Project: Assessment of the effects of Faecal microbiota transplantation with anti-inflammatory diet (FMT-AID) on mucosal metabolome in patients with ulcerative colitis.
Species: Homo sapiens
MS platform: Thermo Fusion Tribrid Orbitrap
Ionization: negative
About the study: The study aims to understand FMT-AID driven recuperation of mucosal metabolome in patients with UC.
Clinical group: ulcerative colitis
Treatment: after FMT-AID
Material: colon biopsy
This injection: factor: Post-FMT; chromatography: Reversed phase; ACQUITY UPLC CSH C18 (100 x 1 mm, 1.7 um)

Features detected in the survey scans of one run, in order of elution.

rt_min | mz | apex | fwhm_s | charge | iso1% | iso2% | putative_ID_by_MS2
7.88 | 724.327 | 4.7e5 | 5 | 2 | 73 | - |
7.91 | 173.082 | 2.1e6 | 9 | 1 | 8 | - | C8H13O4-
7.91 | 449.205 | 1.2e6 | 7 | 1 | 19 | - | C21H29N4O7-
7.97 | 116.928 | 2.7e6 | 12 | - | - | - |
7.97 | 202.108 | 5.9e5 | 9 | 1 | 9 | - |
8.00 | 115.921 | 2.5e6 | 7 | - | - | - |
8.06 | 112.986 | 1.5e6 | 21 | - | - | - |
8.09 | 116.928 | 2.8e6 | 7 | - | - | - |
8.09 | 91.004 | 1.6e6 | 51 | - | - | - |
8.11 | 208.062 | 5.8e5 | 21 | - | - | - |
8.17 | 151.040 | 1.0e6 | 8 | 1 | 9 | - |
8.22 | 171.066 | 8.8e5 | 20 | 1 | 8 | - | C8H11O4-
8.25 | 343.140 | 4.1e5 | 9 | 1 | 16 | - | C16H23O8-
8.25 | 261.135 | 3.7e5 | 7 | - | - | - | C12H21O6-
8.28 | 208.062 | 6.8e5 | 28 | 1 | 9 | - |
8.28 | 173.082 | 2.7e5 | 9 | - | - | - | C8H13O4-
8.37 | 112.986 | 1.5e6 | 17 | - | - | - |
8.48 | 187.098 | 5.4e6 | 7 | 1 | 10 | - | C9H15O4-
8.48 | 130.944 | 9.1e5 | 75 | - | - | - |
8.48 | 209.080 | 6.0e5 | 7 | 1 | 9 | - |
8.54 | 145.087 | 8.6e5 | 9 | 1 | 7 | - |
8.57 | 317.151 | 4.8e5 | 10 | 1 | 17 | - |
8.66 | 91.004 | 1.4e6 | 5 | - | - | - |
8.66 | 165.979 | 3.5e5 | 7 | - | - | - | C7H5NS2 [M-H]-
8.69 | 214.145 | 3.8e5 | 7 | - | - | - |
8.71 | 319.167 | 6.0e5 | 9 | 1 | 18 | - | C17H23N2O4-
8.74 | 116.928 | 3.1e6 | 31 | - | - | - |
8.74 | 100.934 | 1.2e6 | 82 | - | - | - |
8.77 | 137.024 | 4.1e5 | 35 | 1 | 7 | - |
8.80 | 159.103 | 3.6e5 | 9 | - | - | - |
8.83 | 115.921 | 3.5e6 | 9 | - | - | - |
8.86 | 405.193 | 6.2e5 | 5 | 1 | 20 | - | Cortisone, C21H28O5 [M+HCOO]-
8.86 | 422.183 | 4.4e5 | 5 | 1 | 18 | - |
8.86 | 491.139 | 3.9e5 | 5 | 1 | 28 | - |
8.89 | 201.113 | 9.5e5 | 9 | 1 | 9 | - | C10H17O4-
9.00 | 407.208 | 3.1e6 | 7 | 1 | 24 | - | Hydrocortisone, C21H30O5 [M+HCOO]-
9.00 | 493.155 | 1.3e6 | 7 | 1 | 32 | - |
9.00 | 424.199 | 9.5e5 | 5 | 1 | 22 | - |
9.00 | 329.191 | 6.0e5 | 7 | 1 | 15 | - |
9.00 | 397.180 | 5.2e5 | 7 | 1 | 21 | 27 |
9.00 | 228.161 | 3.1e5 | 7 | - | - | - | C12H22NO3-
9.06 | 159.103 | 2.7e5 | 9 | 1 | 8 | - |
9.09 | 130.944 | 1.5e6 | 9 | - | - | - |
9.15 | 179.071 | 2.1e6 | 7 | 1 | 11 | - | Propylparaben, C10H12O3 [M-H]-
9.15 | 251.093 | 4.2e5 | 7 | 1 | 13 | - | C13H15O5-
9.18 | 215.129 | 4.7e5 | 9 | - | - | - |
9.18 | 134.895 | 3.6e5 | 77 | - | - | - |
9.21 | 293.050 | 5.3e5 | 7 | - | - | - |
9.21 | 247.044 | 4.7e5 | 7 | - | - | - |
9.24 | 221.082 | 7.0e5 | 10 | 1 | 10 | - |
9.24 | 144.923 | 4.2e5 | 147 | - | - | - |
9.24 | 253.145 | 3.1e5 | 14 | 1 | 12 | - | C14H21O4-
9.27 | 242.177 | 6.1e6 | 7 | 1 | 15 | - | C13H24NO3-
9.27 | 310.164 | 6.9e5 | 5 | - | - | - |
9.29 | 349.203 | 1.6e6 | 7 | 1 | 22 | - |
9.29 | 369.229 | 1.0e6 | 9 | 1 | 20 | - | TXB2, C20H34O6 [M-H]-
9.29 | 313.120 | 3.8e5 | 9 | 1 | 17 | - | C17H17N2O4-
9.29 | 251.129 | 3.7e5 | 7 | - | - | - | C14H19O4-
9.29 | 412.199 | 2.8e5 | 9 | 1 | 23 | - |
9.32 | 449.219 | 2.3e6 | 7 | 1 | 27 | - |
9.32 | 193.087 | 2.1e6 | 7 | 1 | 12 | - |
9.32 | 390.251 | 2.9e5 | 7 | - | - | - |
9.35 | 660.168 | 2.1e6 | 9 | 1 | 43 | 8 |
9.35 | 207.103 | 7.2e5 | 7 | 1 | 12 | - |
9.35 | 251.093 | 5.5e5 | 7 | 1 | 12 | - |
9.35 | 286.203 | 2.9e5 | 7 | - | - | - | C15H28NO4-
9.35 | 646.189 | 2.8e5 | 7 | 1 | 39 | - |
9.35 | 821.399 | 2.6e5 | 7 | 1 | 45 | - |
9.38 | 351.218 | 2.0e7 | 7 | 1 | 22 | 2 |
9.38 | 414.214 | 2.1e6 | 7 | 1 | 21 | - |
9.38 | 419.205 | 1.7e6 | 7 | 1 | 22 | - | C21H32NaO7-
9.38 | 451.143 | 1.6e6 | 7 | 1 | 27 | - |
9.38 | 387.195 | 1.4e6 | 7 | 1 | 22 | 31 |
9.38 | 333.207 | 1.4e6 | 9 | 1 | 21 | - |
9.38 | 229.144 | 1.3e6 | 9 | 1 | 13 | - | C12H21O4-
9.38 | 703.443 | 9.4e5 | 5 | - | - | - | C40H63O10-
9.38 | 315.196 | 7.6e5 | 7 | 1 | 21 | - |
9.38 | 329.233 | 3.9e5 | 11 | 1 | 18 | - |
9.44 | 353.233 | 3.1e6 | 7 | 1 | 22 | - |
9.44 | 421.222 | 2.9e5 | 7 | - | - | - |
9.44 | 173.118 | 2.7e5 | 9 | - | - | - | C9H17O3-
9.47 | 115.921 | 4.1e6 | 67 | - | - | - |
9.50 | 420.251 | 5.6e7 | 7 | 1 | 25 | 3 |
9.50 | 374.245 | 1.1e7 | 7 | 1 | 23 | 2 |
9.50 | 130.944 | 4.3e6 | 19 | 1 | 1 | 3 |
9.50 | 116.928 | 3.2e6 | 37 | - | - | - |
9.50 | 410.222 | 2.9e6 | 7 | 1 | 21 | 32 |
9.50 | 506.197 | 2.6e6 | 11 | 1 | 31 | 4 |
9.50 | 437.241 | 2.3e6 | 9 | 1 | 23 | 2 |
9.50 | 131.944 | 5.0e5 | 19 | 1 | 7 | - |
9.50 | 492.181 | 3.4e5 | 9 | 1 | 29 | - |
9.50 | 785.475 | 3.0e5 | 7 | 1 | 42 | - |
9.53 | 265.148 | 3.0e5 | 33 | - | - | - | C12H26O4S [M-H]-
9.53 | 311.186 | 2.8e5 | 9 | 1 | 20 | - |
9.53 | 187.134 | 2.7e5 | 7 | - | - | - | C10H19O3-
9.56 | 375.053 | 8.4e5 | 7 | - | - | - |
9.56 | 329.047 | 4.8e5 | 7 | - | - | - |
9.59 | 293.176 | 1.9e7 | 9 | 1 | 19 | 1 |
9.59 | 309.171 | 3.0e6 | 9 | 1 | 18 | - | C17H25O5-
9.59 | 116.928 | 2.5e6 | 25 | - | - | - |
9.59 | 236.105 | 1.3e6 | 7 | 1 | 13 | - |
9.59 | 361.164 | 1.0e6 | 7 | 1 | 16 | - |
9.59 | 239.129 | 8.5e5 | 9 | - | - | - | C13H19O4-
9.59 | 587.360 | 7.4e5 | 5 | - | - | - |
9.59 | 221.155 | 6.0e5 | 5 | - | - | - |
9.59 | 668.429 | 5.5e5 | 7 | - | - | - |
9.59 | 220.147 | 3.6e5 | 5 | - | - | - |
9.59 | 329.153 | 3.4e5 | 5 | - | - | - |
9.59 | 255.079 | 3.0e5 | 7 | - | - | - |
9.62 | 320.223 | 5.6e5 | 7 | - | - | - | C19H30NO3-
9.62 | 210.077 | 3.2e5 | 7 | - | - | - |
9.62 | 377.234 | 3.1e5 | 9 | 1 | 21 | - | C22H33O5-
9.64 | 333.207 | 2.2e6 | 7 | 1 | 22 | - |
9.64 | 315.197 | 4.4e5 | 9 | 1 | 18 | - |
9.67 | 568.363 | 3.1e6 | 16 | 1 | 31 | 5 |
9.67 | 243.160 | 1.1e6 | 7 | - | - | - | Brassylic acid, C13H24O4 [M-H]-
9.70 | 327.233 | 3.0e6 | 17 | 1 | 23 | 2 | C22H31O2-
9.70 | 379.249 | 2.1e6 | 7 | 1 | 24 | - | 1a,1b-dihomo-PGE2 (LMFA03010155), C22H36O5 [M-H]-
9.70 | 395.244 | 1.7e6 | 7 | 1 | 22 | - |
9.70 | 459.203 | 9.3e5 | 7 | 1 | 25 | - |
9.70 | 263.165 | 3.0e5 | 7 | - | - | - |
9.70 | 331.249 | 2.8e5 | 7 | - | - | - |
9.70 | 399.203 | 2.7e5 | 7 | - | - | - |
9.73 | 187.134 | 1.6e6 | 9 | 1 | 10 | - | C10H19O3-
9.73 | 194.082 | 9.7e5 | 7 | - | - | - |
9.73 | 227.165 | 3.4e5 | 7 | - | - | - |
9.73 | 270.208 | 3.0e5 | 7 | - | - | - | C15H28NO3-
9.76 | 231.160 | 3.4e5 | 10 | 1 | 10 | - |
9.76 | 507.272 | 3.4e5 | 9 | 1 | 24 | - |
9.79 | 435.251 | 2.8e7 | 7 | 1 | 26 | 4 | C23H35N2O6-
9.79 | 471.228 | 1.9e6 | 7 | 1 | 25 | 30 | C23H36ClN2O6-
9.79 | 503.238 | 5.1e5 | 7 | 1 | 25 | - | C24H36N2NaO8-
9.79 | 498.247 | 5.0e5 | 7 | 1 | 23 | - |
9.79 | 291.161 | 4.2e5 | 7 | - | - | - | C17H23O4-
9.82 | 215.165 | 2.7e5 | 7 | - | - | - | C12H23O3-
9.85 | 480.310 | 1.4e7 | 16 | 1 | 26 | 4 |
9.85 | 390.240 | 2.3e6 | 7 | 1 | 21 | - | C21H32N3O4-
9.85 | 433.235 | 8.1e5 | 7 | 1 | 23 | 20 |
9.85 | 548.298 | 5.8e5 | 14 | 1 | 24 | 4 |
9.85 | 267.124 | 3.3e5 | 7 | - | - | - |
9.88 | 303.233 | 3.1e7 | 14 | 1 | 22 | 2 |
9.88 | 267.114 | 9.1e5 | 9 | 1 | 17 | - | C16H15N2O2-
9.88 | 403.159 | 8.7e5 | 14 | 1 | 21 | 2 |
9.88 | 607.474 | 3.4e5 | 10 | 1 | 39 | - | C40H63O4-
9.88 | 387.287 | 2.8e5 | 5 | - | - | - |
9.88 | 257.176 | 2.7e5 | 7 | 1 | 18 | - |
9.91 | 371.221 | 1.1e6 | 16 | 1 | 23 | 3 |
9.91 | 464.302 | 7.6e5 | 10 | 1 | 28 | - |
9.91 | 335.223 | 6.9e5 | 10 | 1 | 21 | - |
9.94 | 116.928 | 2.1e6 | 10 | - | - | - |
9.97 | 266.104 | 4.5e6 | 7 | 1 | 14 | - |
9.97 | 361.239 | 3.3e5 | 11 | 1 | 23 | - | C22H33O4-
10.00 | 277.181 | 1.8e6 | 9 | 1 | 17 | - | C17H25O3-
10.00 | 311.223 | 5.3e5 | 11 | 1 | 17 | - |
10.03 | 313.239 | 5.4e5 | 12 | 1 | 16 | - |
10.03 | 379.158 | 3.5e5 | 14 | 1 | 16 | - |
10.03 | 215.165 | 3.4e5 | 7 | - | - | - |
10.06 | 279.197 | 3.2e6 | 7 | 1 | 18 | - |
10.06 | 233.155 | 1.6e6 | 7 | 1 | 17 | - |
10.06 | 279.233 | 1.1e6 | 14 | 1 | 18 | 2 | C18H31O2-
10.06 | 275.166 | 6.7e5 | 7 | 1 | 16 | - | C17H23O3-
10.06 | 347.184 | 3.5e5 | 5 | - | - | - |
10.06 | 491.277 | 3.0e5 | 5 | - | - | - |
10.09 | 747.567 | 1.2e6 | 58 | - | - | - |
10.12 | 115.921 | 2.5e6 | 14 | - | - | - |
10.15 | 453.286 | 6.2e5 | 11 | 1 | 26 | - | C25H41O7-
10.15 | 343.249 | 5.0e5 | 7 | 1 | 19 | - | C19H35O5-
10.15 | 407.281 | 3.9e5 | 7 | 1 | 25 | - |
10.15 | 391.286 | 2.7e5 | 12 | 1 | 25 | - | C24H39O4-
10.18 | 748.570 | 5.2e5 | 54 | 1 | 22 | - |
10.18 | 277.145 | 2.7e5 | 9 | 1 | 13 | - |
10.21 | 281.212 | 8.7e5 | 7 | 1 | 16 | - |
10.21 | 448.307 | 7.1e5 | 10 | 1 | 27 | 4 | C26H42NO5-
10.21 | 828.578 | 5.3e5 | 49 | - | - | - |
10.21 | 293.212 | 4.0e5 | 9 | 1 | 18 | - |
10.23 | 315.254 | 4.9e5 | 9 | 1 | 18 | - | C18H35O4-
10.26 | 317.212 | 7.8e5 | 7 | 1 | 19 | - |
10.26 | 506.326 | 5.5e5 | 10 | 1 | 25 | 4 |
10.29 | 116.928 | 2.1e6 | 21 | - | - | - |
10.32 | 269.213 | 1.0e6 | 10 | 1 | 16 | - |
10.32 | 476.279 | 7.8e5 | 14 | 1 | 24 | - | LPE 18:2, C23H44NO7P [M-H]-
10.32 | 826.562 | 5.8e5 | 42 | 1 | 44 | - |
10.32 | 554.480 | 4.6e5 | 33 | 1 | 33 | 7 | C33H64NO5-
10.38 | 271.228 | 1.4e6 | 9 | 1 | 17 | - | C16H31O3-
10.38 | 481.366 | 8.6e5 | 5 | 1 | 27 | - | C27H49N2O5-
10.41 | 295.228 | 7.4e6 | 7 | 1 | 20 | 1 | C18H31O3-
10.41 | 250.145 | 1.5e6 | 7 | 1 | 15 | - |
10.41 | 307.229 | 7.7e5 | 7 | 1 | 19 | - |
10.41 | 363.216 | 4.5e5 | 7 | 1 | 19 | - | C19H32NaO5-
10.41 | 293.213 | 4.0e5 | 9 | 1 | 14 | - |
10.44 | 387.216 | 4.6e5 | 9 | 1 | 20 | - | C21H32NaO5-
10.44 | 371.245 | 2.8e5 | 9 | 1 | 19 | - | C20H35O6-
10.46 | 319.229 | 8.9e6 | 9 | 1 | 22 | 2 |
10.46 | 276.161 | 2.3e6 | 7 | 1 | 17 | - | C16H22NO3-
10.46 | 329.249 | 2.2e6 | 10 | 1 | 24 | 2 |
10.46 | 498.264 | 1.4e6 | 12 | 1 | 26 | - | LPE 20:5, C25H42NO7P [M-H]-
10.46 | 655.362 | 4.6e5 | 5 | 1 | 37 | - | C36H51N2O9-
10.49 | 343.229 | 8.1e5 | 7 | 1 | 22 | - |
10.49 | 512.301 | 4.7e5 | 7 | 1 | 24 | - | LPC 14:0, C22H46NO7P [M+HCOO]-
10.52 | 116.928 | 2.1e6 | 16 | - | - | - |
10.52 | 474.264 | 3.0e5 | 12 | 1 | 26 | - | LPE 18:3, C23H42NO7P [M-H]-
10.55 | 802.562 | 2.2e6 | 40 | 1 | 46 | 11 |
10.55 | 450.264 | 1.3e6 | 14 | - | - | - | LPE 16:1, C21H42NO7P [M-H]-
10.55 | 778.562 | 4.5e5 | 40 | 1 | 41 | 11 |
10.58 | 297.244 | 1.1e6 | 10 | 1 | 18 | - |
10.58 | 347.172 | 8.7e5 | 5 | 1 | 12 | - |
10.61 | 437.292 | 2.1e6 | 9 | 1 | 26 | - | C25H41O6-
10.61 | 391.287 | 2.1e6 | 9 | 1 | 25 | - | C24H39O4-
10.61 | 321.244 | 1.4e6 | 9 | 1 | 21 | - |
10.61 | 345.244 | 7.9e5 | 9 | 1 | 23 | - | C22H33O3-
10.61 | 526.295 | 3.3e5 | 21 | 1 | 29 | - | LPE 22:5, C27H46NO7P [M-H]-
10.61 | 459.274 | 2.9e5 | 9 | - | - | - | C25H40NaO6-
10.64 | 538.317 | 8.8e5 | 9 | 1 | 25 | - |
10.67 | 464.316 | 6.0e6 | 9 | 1 | 26 | 3 | C23H47NO6P-
10.67 | 116.928 | 2.0e6 | 12 | - | - | - |
10.67 | 551.387 | 6.4e5 | 7 | 1 | 32 | - | Antioxidant 1024, C34H52N2O4 [M-H]-
10.67 | 451.267 | 2.8e5 | 14 | 1 | 13 | - |
10.70 | 305.249 | 3.5e6 | 9 | 1 | 21 | 2 |
10.70 | 568.496 | 6.8e5 | 21 | 1 | 36 | 6 | C33H65NO3 [M+HCOO]-
10.73 | 500.280 | 2.1e7 | 9 | 1 | 28 | 5 |
10.73 | 115.921 | 3.4e6 | 62 | - | - | - |
10.73 | 524.280 | 3.3e6 | 7 | 1 | 29 | 4 | LPE 22:6, C27H44NO7P [M-H]-
10.73 | 476.280 | 3.2e6 | 9 | 1 | 26 | 3 | LPE 18:2, C23H44NO7P [M-H]-
10.73 | 255.233 | 2.7e6 | 10 | 1 | 17 | 1 |
10.73 | 355.159 | 6.7e5 | 10 | 1 | 13 | - |
10.73 | 568.267 | 4.9e5 | 9 | 1 | 23 | - |
10.75 | 329.249 | 2.7e6 | 9 | 1 | 23 | 2 | C22H33O2-
10.75 | 317.213 | 3.2e5 | 7 | 1 | 17 | - |
10.81 | 297.244 | 1.3e6 | 10 | 1 | 18 | 2 |
10.81 | 711.424 | 1.2e6 | 7 | 1 | 45 | - |
10.81 | 347.260 | 7.1e5 | 7 | 1 | 23 | - |
10.81 | 435.251 | 6.6e5 | 7 | 1 | 23 | - | C23H35N2O6-
10.81 | 323.260 | 5.0e5 | 7 | 1 | 19 | - |
10.84 | 564.332 | 2.1e6 | 9 | 1 | 31 | 4 | LPC 18:2, C26H50NO7P [M+HCOO]-
10.84 | 588.332 | 7.5e5 | 9 | 1 | 30 | 5 | LPC 20:4, C28H50NO7P [M+HCOO]-
10.84 | 529.282 | 5.2e5 | 7 | 1 | 29 | - |
10.87 | 299.260 | 4.5e6 | 9 | 1 | 19 | 2 |
10.90 | 526.295 | 3.9e6 | 9 | 1 | 29 | 4 | LPE 22:5, C27H46NO7P [M-H]-
10.93 | 466.331 | 3.7e5 | 10 | 1 | 21 | - |
10.96 | 502.295 | 4.1e6 | 7 | 1 | 27 | 4 | LPE 20:3, C25H46NO7P [M-H]-
10.96 | 826.562 | 3.6e5 | 15 | 1 | 46 | - |
10.99 | 116.928 | 2.0e6 | 15 | - | - | - |
11.01 | 584.527 | 8.2e5 | 27 | 1 | 39 | 7 |
11.04 | 540.332 | 1.6e7 | 8 | 1 | 28 | 6 |
11.04 | 608.319 | 6.6e5 | 8 | 1 | 25 | 5 |
11.04 | 495.310 | 6.1e5 | 8 | 1 | 24 | 3 | C24H48O8P-
11.04 | 530.303 | 4.8e5 | 8 | 1 | 26 | 29 |
11.10 | 452.279 | 1.1e7 | 7 | 1 | 23 | 4 |
11.10 | 281.249 | 2.7e6 | 10 | 1 | 20 | 2 |
11.10 | 520.267 | 3.3e5 | 9 | 1 | 20 | - |
11.12 | 381.175 | 5.2e5 | 10 | 1 | 15 | - |
11.15 | 421.297 | 1.5e6 | 9 | 1 | 27 | 3 | C25H41O5-
11.15 | 460.284 | 4.4e5 | 9 | 1 | 22 | - |
11.15 | 574.499 | 3.7e5 | 31 | 1 | 35 | 25 |
11.18 | 695.429 | 3.3e6 | 9 | 1 | 43 | 10 | C40H59N2O8-
11.18 | 722.515 | 4.7e5 | 47 | 1 | 42 | - | C41H74NO7P [M-H]-
11.18 | 731.406 | 4.1e5 | 9 | 1 | 40 | 25 |
11.21 | 528.311 | 2.9e6 | 7 | 1 | 30 | 4 | LPE 22:4, C27H48NO7P [M-H]-
11.24 | 566.348 | 6.6e6 | 9 | 1 | 30 | 6 | LPC 18:1, C26H52NO7P [M+HCOO]-
11.24 | 693.414 | 7.6e5 | 7 | 1 | 40 | - | C40H57N2O8-
11.24 | 634.335 | 2.7e5 | 9 | 1 | 28 | - | C28H54NNaO11P-
11.27 | 478.295 | 1.6e7 | 9 | 1 | 26 | 4 |
11.27 | 546.283 | 5.9e5 | 9 | 1 | 22 | - |
11.30 | 331.265 | 4.2e6 | 9 | 1 | 24 | 2 | C22H35O2-
11.30 | 115.921 | 4.0e6 | 17 | - | - | - |
11.30 | 431.191 | 3.9e5 | 10 | 1 | 23 | - |
11.33 | 670.474 | 4.1e5 | 26 | 1 | 43 | 10 |
11.33 | 601.518 | 2.8e5 | 30 | 1 | 35 | - |
11.36 | 325.185 | 4.7e6 | 142 | 1 | 19 | 4 | C18H29O3S-
11.36 | 311.169 | 4.0e6 | 146 | 1 | 19 | 1 | C17H27O3S-
11.36 | 116.928 | 2.4e6 | 9 | - | - | - |
11.36 | 339.201 | 2.2e6 | 78 | 1 | 20 | 4 |
11.36 | 297.153 | 1.8e6 | 148 | 1 | 16 | 4 | C16H25O3S-
11.36 | 265.148 | 4.6e5 | 148 | - | - | - | C12H26O4S [M-H]-
11.36 | 740.526 | 4.4e5 | 35 | 1 | 44 | 11 | PE 36:3, C41H76NO8P [M-H]-
11.38 | 134.895 | 4.6e5 | 31 | - | - | - |
11.41 | 436.285 | 2.0e7 | 9 | 1 | 24 | 3 | C21H43NO6P-
11.41 | 115.921 | 3.7e6 | 11 | - | - | - |
11.41 | 504.272 | 7.2e5 | 9 | 1 | 22 | - |
11.41 | 536.210 | 2.8e5 | 7 | 1 | 23 | - |
11.44 | 301.218 | 3.7e6 | 9 | 1 | 21 | 2 |
11.44 | 130.944 | 2.0e6 | 21 | - | - | - |
11.44 | 400.344 | 1.0e6 | 11 | 1 | 23 | 3 |
11.44 | 466.295 | 7.9e5 | 9 | 1 | 22 | - | LPE 17:0, C22H46NO7P [M-H]-
11.47 | 115.921 | 4.3e6 | 16 | 1 | 0 | - |
11.47 | 116.928 | 2.2e6 | 21 | - | - | - |
11.47 | 327.255 | 6.4e5 | 12 | 1 | 20 | - | C19H35O4-
11.47 | 592.364 | 3.4e5 | 9 | 1 | 28 | - | LPC 20:2, C28H54NO7P [M+HCOO]-
11.50 | 271.228 | 5.4e5 | 11 | 1 | 16 | - | C16H31O3-
11.50 | 526.353 | 4.1e5 | 9 | 1 | 26 | - | C25H53NO8P-
11.53 | 504.311 | 7.3e5 | 10 | 1 | 26 | 3 | LPE 20:2, C25H48NO7P [M-H]-
11.53 | 714.510 | 6.4e5 | 26 | 1 | 41 | 8 | PE 34:2, C39H74NO8P [M-H]-
11.53 | 277.218 | 4.4e5 | 9 | 1 | 16 | - |
11.53 | 738.510 | 3.7e5 | 26 | 1 | 42 | - | PE 36:4, C41H74NO8P [M-H]-
11.53 | 698.515 | 2.7e5 | 33 | 1 | 43 | 9 | C39H74NO7P [M-H]-
11.56 | 438.300 | 7.8e5 | 7 | 1 | 23 | - |
11.62 | 462.300 | 6.5e6 | 9 | 1 | 25 | 4 | C23H45NO6P-
11.62 | 530.288 | 3.0e5 | 9 | 1 | 24 | - |
11.65 | 828.578 | 4.9e5 | 31 | 1 | 52 | 15 |
11.68 | 480.311 | 9.6e5 | 9 | 1 | 25 | 3 |
11.68 | 307.265 | 2.7e5 | 14 | 1 | 18 | - |
11.71 | 582.512 | 8.5e5 | 12 | 1 | 36 | - |
11.73 | 572.483 | 2.9e5 | 17 | 1 | 33 | 26 |
11.73 | 552.368 | 2.7e5 | 10 | 1 | 26 | - |
11.76 | 450.300 | 8.5e5 | 12 | 1 | 23 | 3 | C22H45NO6P-
11.76 | 747.568 | 3.0e5 | 28 | - | - | - |
11.79 | 115.921 | 4.8e6 | 19 | - | - | - |
11.79 | 116.928 | 2.9e6 | 10 | - | - | - |
11.79 | 668.458 | 2.9e5 | 21 | 1 | 45 | 5 |
11.85 | 174.956 | 1.9e6 | 73 | 1 | 3 | - |
11.85 | 242.944 | 3.7e5 | 68 | 1 | 4 | - |
11.88 | 116.921 | 4.9e5 | 183 | - | - | - |
11.90 | 524.301 | 4.2e5 | 33 | 1 | 26 | 4 | LPS 18:0, C24H48NO9P [M-H]-
11.93 | 130.944 | 2.3e6 | 14 | 1 | 1 | 1 |
11.93 | 112.986 | 1.4e6 | 7 | - | - | - |
11.93 | 132.923 | 7.0e5 | 68 | - | - | - |
11.93 | 113.926 | 3.3e5 | 42 | - | - | - |
11.96 | 259.029 | 4.2e5 | 56 | 1 | 10 | 4 | C10H11O6S-
11.96 | 187.007 | 3.1e5 | 28 | 1 | 7 | 4 |
11.99 | 115.921 | 6.7e6 | 24 | - | - | - |
11.99 | 100.934 | 2.2e6 | 61 | - | - | - |
11.99 | 230.997 | 1.0e6 | 31 | 1 | 8 | 4 | C8H7O6S-
12.02 | 117.928 | 4.8e5 | 98 | 1 | 8 | - |
12.08 | 100.934 | 2.1e6 | 7 | - | - | - |
12.08 | 134.895 | 7.2e5 | 66 | - | - | - |
12.11 | 116.928 | 4.1e6 | 23 | - | - | - |
12.11 | 144.923 | 7.4e5 | 49 | - | - | - |
12.11 | 99.926 | 3.2e5 | 50 | - | - | - |
12.14 | 112.986 | 1.8e6 | 7 | 1 | 2 | - |
12.17 | 146.966 | 8.1e5 | 42 | - | - | - |
12.23 | 115.921 | 4.7e6 | 7 | 1 | 1 | - |
12.23 | 116.928 | 3.7e6 | 14 | - | - | - |
12.23 | 100.934 | 1.4e6 | 23 | - | - | - |
12.31 | 112.986 | 1.8e6 | 68 | - | - | - | C2F3O2-
12.37 | 116.928 | 3.1e6 | 9 | - | - | - |
12.40 | 115.921 | 3.0e6 | 12 | - | - | - |
12.40 | 91.004 | 1.3e6 | 10 | - | - | - |
12.49 | 257.819 | 6.0e5 | 12 | - | - | - |
12.49 | 164.927 | 3.0e5 | 90 | - | - | - |
12.52 | 134.865 | 4.4e5 | 38 | - | - | - |
12.55 | 115.921 | 2.3e6 | 9 | - | - | - |
12.60 | 257.819 | 7.4e5 | 7 | - | - | - |
12.69 | 221.947 | 8.6e5 | 61 | 1 | 4 | 2 |
12.78 | 91.004 | 1.4e6 | 7 | - | - | - |
12.92 | 205.840 | 1.3e6 | 49 | 1 | 1 | 93 |
12.92 | 255.823 | 1.1e6 | 58 | - | - | - |
12.92 | 209.834 | 3.6e5 | 49 | - | - | - |
12.92 | 259.816 | 3.5e5 | 54 | - | - | - |
12.95 | 257.819 | 1.0e6 | 44 | - | - | - |
12.95 | 197.808 | 9.9e5 | 24 | - | - | - |
12.95 | 199.805 | 4.8e5 | 40 | - | - | - |
13.04 | 91.003 | 1.4e6 | 7 | - | - | - |
13.09 | 160.842 | 2.9e5 | 66 | - | - | - |
13.09 | 162.839 | 2.7e5 | 64 | - | - | - |
13.12 | 197.808 | 1.0e6 | 16 | - | - | - |
13.12 | 195.811 | 7.9e5 | 40 | - | - | - |
13.56 | 112.986 | 1.9e6 | 7 | - | - | - |
13.56 | 116.929 | 1.9e6 | 9 | - | - | - |
13.56 | 96.960 | 1.3e6 | 17 | - | - | - |
13.65 | 89.024 | 1.1e6 | 30 | - | - | - |
13.74 | 91.004 | 1.9e6 | 15 | - | - | - |
13.93 | 112.986 | 1.7e6 | 7 | - | - | - | C2F3O2-
